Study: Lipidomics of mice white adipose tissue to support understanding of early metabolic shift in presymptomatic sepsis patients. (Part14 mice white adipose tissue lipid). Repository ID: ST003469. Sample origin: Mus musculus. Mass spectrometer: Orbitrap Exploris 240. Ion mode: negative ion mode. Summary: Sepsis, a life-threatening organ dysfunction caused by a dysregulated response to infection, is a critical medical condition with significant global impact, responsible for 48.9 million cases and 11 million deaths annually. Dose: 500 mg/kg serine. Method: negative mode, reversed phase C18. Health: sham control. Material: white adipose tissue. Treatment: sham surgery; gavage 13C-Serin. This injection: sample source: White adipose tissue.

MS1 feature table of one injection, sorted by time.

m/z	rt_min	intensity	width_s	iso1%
1207.258	3.46	1.4e6	3	65
1116.212	3.46	1.4e6	3	85
1115.211	3.46	1.2e6	3	-
1205.261	3.46	9.8e5	4	111
759.004	3.46	7.9e5	5	-
449.043	3.46	7.4e5	5	43
596.099	3.46	7.0e5	3	-
696.149	3.46	5.2e5	3	-
597.099	3.46	5.0e5	3	-
796.009	3.46	4.5e5	5	56
539.093	3.46	4.5e5	3	-
806.037	3.46	4.1e5	4	-
203.074	3.46	4.1e5	5	-
201.071	3.46	4.0e5	4	-
824.042	3.46	3.8e5	5	-
491.090	3.46	3.4e5	4	-
770.106	3.46	3.2e5	6	-
701.104	3.46	2.8e5	5	-
685.135	3.46	2.2e5	5	-
1316.157	3.46	2.2e5	5	-
700.017	3.46	2.2e5	5	-
595.099	3.48	8.8e5	5	-
641.104	3.48	8.2e5	5	61
761.001	3.48	6.6e5	4	-
702.026	3.48	4.8e5	4	-
769.032	3.48	4.3e5	6	53
814.013	3.48	4.2e5	5	-
816.012	3.48	3.9e5	5	-
795.088	3.48	3.6e5	5	51
699.106	3.48	3.5e5	5	-
761.149	3.48	3.3e5	3	-
683.135	3.48	3.2e5	5	-
763.076	3.48	2.5e5	5	-
684.135	3.48	2.4e5	7	-
1312.168	3.48	2.3e5	7	86
227.493	3.48	2.2e5	5	-
1336.152	3.51	4.8e5	3	115
1285.238	3.51	2.7e5	3	-
579.070	3.51	2.4e5	3	-
713.068	3.52	2.9e5	5	-
